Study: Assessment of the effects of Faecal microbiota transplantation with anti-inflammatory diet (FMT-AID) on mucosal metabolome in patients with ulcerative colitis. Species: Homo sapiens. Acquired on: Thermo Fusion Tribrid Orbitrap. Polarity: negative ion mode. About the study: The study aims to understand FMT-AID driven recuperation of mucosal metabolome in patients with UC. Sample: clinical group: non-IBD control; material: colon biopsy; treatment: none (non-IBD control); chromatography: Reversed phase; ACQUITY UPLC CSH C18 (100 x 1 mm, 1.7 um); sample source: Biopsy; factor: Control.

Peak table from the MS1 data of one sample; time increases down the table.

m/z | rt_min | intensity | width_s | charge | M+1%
432.0303 | 2.33 | 1.9e4 | 9 | - | -
325.0893 | 2.33 | 1.8e4 | 14 | - | -
132.9462 | 2.33 | 1.8e4 | 87 | - | -
414.9284 | 2.33 | 1.7e4 | 9 | - | -
508.1844 | 2.33 | 1.5e4 | 7 | - | -
104.9280 | 2.33 | 1.5e4 | 23 | - | -
163.9287 | 2.33 | 1.5e4 | 23 | - | -
377.0901 | 2.33 | 1.4e4 | 9 | - | -
361.1085 | 2.33 | 1.4e4 | 9 | - | -
275.0104 | 2.36 | 2.3e5 | 16 | 1 | 7
189.0405 | 2.36 | 2.1e5 | 18 | 1 | 6
129.9758 | 2.36 | 1.9e5 | 39 | - | -
321.0158 | 2.36 | 1.7e5 | 16 | 1 | 9
201.9062 | 2.36 | 7.1e4 | 49 | - | -
166.9751 | 2.36 | 4.8e4 | 83 | - | -
213.0100 | 2.36 | 3.7e4 | 12 | - | -
280.0140 | 2.36 | 3.7e4 | 19 | - | -
319.0365 | 2.36 | 3.6e4 | 16 | - | -
265.9893 | 2.36 | 3.2e4 | 16 | - | -
231.0202 | 2.36 | 3.2e4 | 19 | - | -
317.0213 | 2.36 | 3.1e4 | 16 | - | -
174.0020 | 2.36 | 3.1e4 | 28 | - | -
292.0005 | 2.36 | 3.0e4 | 18 | - | -
338.0062 | 2.36 | 2.8e4 | 16 | - | -
326.9726 | 2.36 | 2.2e4 | 16 | - | -
260.0457 | 2.36 | 2.2e4 | 16 | - | -
375.0266 | 2.36 | 2.1e4 | 14 | - | -
428.0872 | 2.36 | 2.0e4 | 10 | - | -
148.9701 | 2.36 | 1.9e4 | 14 | - | -
290.9293 | 2.36 | 1.8e4 | 14 | - | -
285.0317 | 2.36 | 1.7e4 | 10 | - | -
224.9090 | 2.36 | 1.7e4 | 25 | - | -
274.0229 | 2.36 | 1.7e4 | 12 | - | -
238.9131 | 2.36 | 1.5e4 | 14 | - | -
386.0251 | 2.36 | 1.4e4 | 14 | - | -
292.9265 | 2.36 | 1.4e4 | 10 | - | -
88.0403 | 2.39 | 1.3e5 | 14 | - | -
207.9189 | 2.39 | 5.2e4 | 53 | - | -
147.0662 | 2.39 | 4.6e4 | 10 | - | -
389.0035 | 2.39 | 4.4e4 | 14 | - | -
215.0287 | 2.39 | 4.3e4 | 12 | - | -
214.8801 | 2.39 | 4.2e4 | 25 | - | -
344.0059 | 2.39 | 3.1e4 | 16 | - | -
342.9978 | 2.39 | 2.5e4 | 18 | - | -
346.9409 | 2.39 | 2.4e4 | 14 | - | -
138.9874 | 2.39 | 2.2e4 | 106 | - | -
448.0870 | 2.39 | 2.0e4 | 73 | - | -
175.9688 | 2.39 | 2.0e4 | 34 | - | -
346.0061 | 2.39 | 2.0e4 | 14 | - | -
264.9813 | 2.39 | 1.9e4 | 12 | - | -
188.0096 | 2.39 | 1.7e4 | 10 | - | -
394.9695 | 2.39 | 1.6e4 | 14 | - | -
259.9340 | 2.39 | 1.6e4 | 30 | - | -
438.9861 | 2.39 | 1.5e4 | 9 | - | -
241.8994 | 2.39 | 1.4e4 | 30 | - | -
164.9569 | 2.42 | 1.7e5 | 114 | - | -
198.0385 | 2.42 | 9.5e4 | 14 | - | -
171.9468 | 2.42 | 7.9e4 | 77 | - | -
189.8581 | 2.42 | 5.0e4 | 26 | - | -
122.8940 | 2.42 | 2.6e4 | 97 | - | -
456.9911 | 2.42 | 2.3e4 | 12 | - | -
212.9737 | 2.42 | 2.3e4 | 9 | - | -
229.9763 | 2.42 | 2.2e4 | 12 | - | -
197.8899 | 2.42 | 2.2e4 | 37 | - | -
104.0208 | 2.42 | 1.9e4 | 40 | - | -
292.9092 | 2.42 | 1.8e4 | 21 | - | -
145.0141 | 2.42 | 1.7e4 | 103 | - | -
437.9438 | 2.42 | 1.5e4 | 14 | - | -
367.1004 | 2.42 | 1.5e4 | 10 | - | -
242.8877 | 2.42 | 1.4e4 | 14 | - | -
187.8610 | 2.45 | 7.3e4 | 30 | - | -
336.0609 | 2.45 | 6.7e4 | 28 | - | -
271.0576 | 2.45 | 2.8e4 | 58 | - | -
224.8270 | 2.45 | 2.7e4 | 17 | - | -
274.9740 | 2.45 | 2.0e4 | 12 | - | -
167.9317 | 2.45 | 1.8e4 | 33 | - | -
210.8674 | 2.45 | 1.6e4 | 23 | - | -
232.8588 | 2.45 | 1.5e4 | 12 | - | -
216.8772 | 2.45 | 1.4e4 | 16 | - | -
197.8080 | 2.47 | 1.6e5 | 19 | - | -
195.8109 | 2.47 | 1.1e5 | 21 | - | -
199.9813 | 2.47 | 7.9e4 | 35 | - | -
199.8051 | 2.47 | 6.8e4 | 17 | - | -
243.8997 | 2.47 | 3.5e4 | 10 | - | -
222.8300 | 2.47 | 3.0e4 | 26 | - | -
174.0771 | 2.47 | 1.9e4 | 9 | - | -
256.8936 | 2.47 | 1.8e4 | 19 | - | -
342.0601 | 2.47 | 1.4e4 | 86 | - | -
257.8193 | 2.50 | 1.4e5 | 89 | - | -
207.8368 | 2.50 | 9.1e4 | 24 | - | -
143.9327 | 2.50 | 6.8e4 | 70 | - | -
259.8163 | 2.50 | 4.2e4 | 89 | - | -
289.9373 | 2.50 | 4.1e4 | 58 | - | -
134.8659 | 2.50 | 2.6e4 | 128 | - | -
157.8723 | 2.50 | 2.5e4 | 14 | - | -
216.9190 | 2.50 | 1.6e4 | 87 | - | -
226.9094 | 2.50 | 1.6e4 | 9 | - | -
216.8805 | 2.50 | 1.5e4 | 7 | - | -
207.9992 | 2.50 | 1.4e4 | 66 | - | -
255.8223 | 2.53 | 1.6e5 | 85 | - | -
132.8677 | 2.53 | 9.7e4 | 94 | - | -
163.8972 | 2.53 | 8.0e4 | 92 | - | -
157.0117 | 2.53 | 6.9e4 | 110 | - | -
105.0172 | 2.53 | 3.6e4 | 49 | - | -
205.9327 | 2.53 | 3.0e4 | 80 | - | -
209.8338 | 2.53 | 2.9e4 | 23 | - | -
223.8489 | 2.53 | 2.3e4 | 23 | - | -
157.8628 | 2.53 | 2.1e4 | 89 | - | -
179.9094 | 2.53 | 1.9e4 | 30 | - | -
264.8821 | 2.53 | 1.9e4 | 101 | - | -
277.8426 | 2.53 | 1.8e4 | 23 | - | -
229.8820 | 2.53 | 1.8e4 | 12 | - | -
198.8949 | 2.53 | 1.4e4 | 19 | - | -
241.8921 | 2.56 | 1.2e5 | 94 | - | -
119.9074 | 2.56 | 6.4e4 | 91 | - | -
134.8647 | 2.56 | 5.4e4 | 96 | - | -
232.9446 | 2.56 | 3.4e4 | 105 | - | -
185.8750 | 2.56 | 3.0e4 | 24 | - | -
309.8567 | 2.56 | 2.8e4 | 91 | - | -
234.9627 | 2.56 | 2.7e4 | 33 | - | -
263.8525 | 2.56 | 2.6e4 | 77 | - | -
221.8518 | 2.56 | 2.1e4 | 23 | - | -
275.8456 | 2.56 | 1.8e4 | 21 | - | -
213.8896 | 2.56 | 1.7e4 | 24 | - | -
142.9363 | 2.56 | 1.6e4 | 70 | - | -
218.9823 | 2.56 | 1.5e4 | 89 | - | -
320.0927 | 2.59 | 6.9e4 | 16 | - | -
309.8798 | 2.59 | 3.8e4 | 91 | - | -
233.9469 | 2.59 | 3.7e4 | 94 | - | -
148.0073 | 2.59 | 3.6e4 | 42 | - | -
165.8942 | 2.59 | 2.6e4 | 89 | - | -
130.9364 | 2.59 | 1.8e4 | 117 | - | -
167.8366 | 2.59 | 1.4e4 | 10 | - | -
327.0103 | 2.59 | 1.3e4 | 100 | - | -
182.9911 | 2.62 | 1.8e5 | 35 | - | -
105.0192 | 2.62 | 1.0e5 | 103 | - | -
152.9862 | 2.62 | 4.7e4 | 84 | - | -
250.9788 | 2.62 | 2.6e4 | 36 | - | -
155.0097 | 2.62 | 2.3e4 | 93 | - | -
291.8748 | 2.62 | 2.3e4 | 91 | - | -
174.9262 | 2.62 | 2.1e4 | 96 | - | -
232.0287 | 2.62 | 2.1e4 | 12 | - | -
244.9618 | 2.62 | 1.9e4 | 38 | - | -
311.8337 | 2.62 | 1.8e4 | 87 | - | -
161.0091 | 2.62 | 1.6e4 | 35 | - | -
286.1050 | 2.62 | 1.5e4 | 16 | - | -
254.9217 | 2.62 | 1.5e4 | 17 | - | -
146.9828 | 2.62 | 1.4e4 | 94 | - | -
172.9622 | 2.65 | 3.4e4 | 36 | - | -
277.9370 | 2.65 | 3.3e4 | 30 | - | -
211.0014 | 2.65 | 2.6e4 | 23 | - | -
243.9319 | 2.65 | 2.0e4 | 33 | - | -
121.9044 | 2.65 | 2.0e4 | 87 | - | -
162.0421 | 2.65 | 1.9e4 | 7 | - | -
355.9146 | 2.65 | 1.4e4 | 21 | - | -
383.1150 | 2.68 | 1.6e5 | 24 | 1 | 13
305.9321 | 2.68 | 4.8e4 | 31 | - | -
214.9288 | 2.68 | 3.2e4 | 35 | - | -
422.9546 | 2.68 | 3.0e4 | 71 | - | -
199.8994 | 2.68 | 2.9e4 | 92 | - | -
212.9807 | 2.68 | 1.9e4 | 42 | - | -
327.9141 | 2.68 | 1.7e4 | 21 | - | -
252.9969 | 2.68 | 1.6e4 | 16 | - | -
233.9031 | 2.68 | 1.4e4 | 19 | - | -
126.9050 | 2.71 | 4.7e4 | 87 | - | -
205.9358 | 2.71 | 4.6e4 | 96 | - | -
264.1374 | 2.71 | 4.3e4 | 19 | - | -
206.9727 | 2.71 | 3.0e4 | 127 | - | -
309.1095 | 2.71 | 2.0e4 | 23 | - | -
228.0644 | 2.71 | 2.0e4 | 129 | - | -
412.9985 | 2.71 | 2.0e4 | 64 | - | -
451.1026 | 2.71 | 2.0e4 | 23 | - | -
166.0179 | 2.71 | 1.4e4 | 12 | - | -
536.0699 | 2.71 | 1.4e4 | 56 | - | -
194.9242 | 2.73 | 3.7e4 | 96 | - | -
159.0106 | 2.73 | 3.0e4 | 96 | - | -
173.0067 | 2.73 | 1.9e4 | 89 | - | -
226.9276 | 2.73 | 1.9e4 | 103 | - | -
237.8976 | 2.73 | 1.9e4 | 92 | - | -
281.9503 | 2.76 | 5.9e4 | 10 | - | -
235.9444 | 2.76 | 5.5e4 | 10 | - | -
299.9193 | 2.76 | 3.8e4 | 89 | - | -
331.9330 | 2.76 | 1.7e4 | 7 | - | -
260.9343 | 2.76 | 1.6e4 | 24 | - | -
225.9157 | 2.76 | 1.4e4 | 7 | - | -
238.9129 | 2.76 | 1.4e4 | 43 | - | -
170.0457 | 2.76 | 1.4e4 | 78 | - | -
197.0317 | 2.79 | 1.3e5 | 28 | - | -
449.0270 | 2.79 | 2.4e4 | 57 | - | -
112.0040 | 2.82 | 1.6e4 | 97 | - | -
173.4676 | 2.85 | 4.5e4 | 21 | - | -
188.9491 | 2.85 | 1.8e4 | 94 | - | -
171.0274 | 2.91 | 2.0e5 | 12 | - | -
185.9626 | 2.91 | 1.3e5 | 12 | - | -
202.9649 | 2.91 | 3.6e4 | 12 | - | -
112.9991 | 2.91 | 3.5e4 | 323 | - | -
188.0176 | 2.91 | 3.3e4 | 10 | - | -
160.9986 | 2.91 | 3.2e4 | 12 | - | -
229.9021 | 2.91 | 2.1e4 | 10 | - | -
271.9998 | 2.91 | 1.9e4 | 7 | - | -
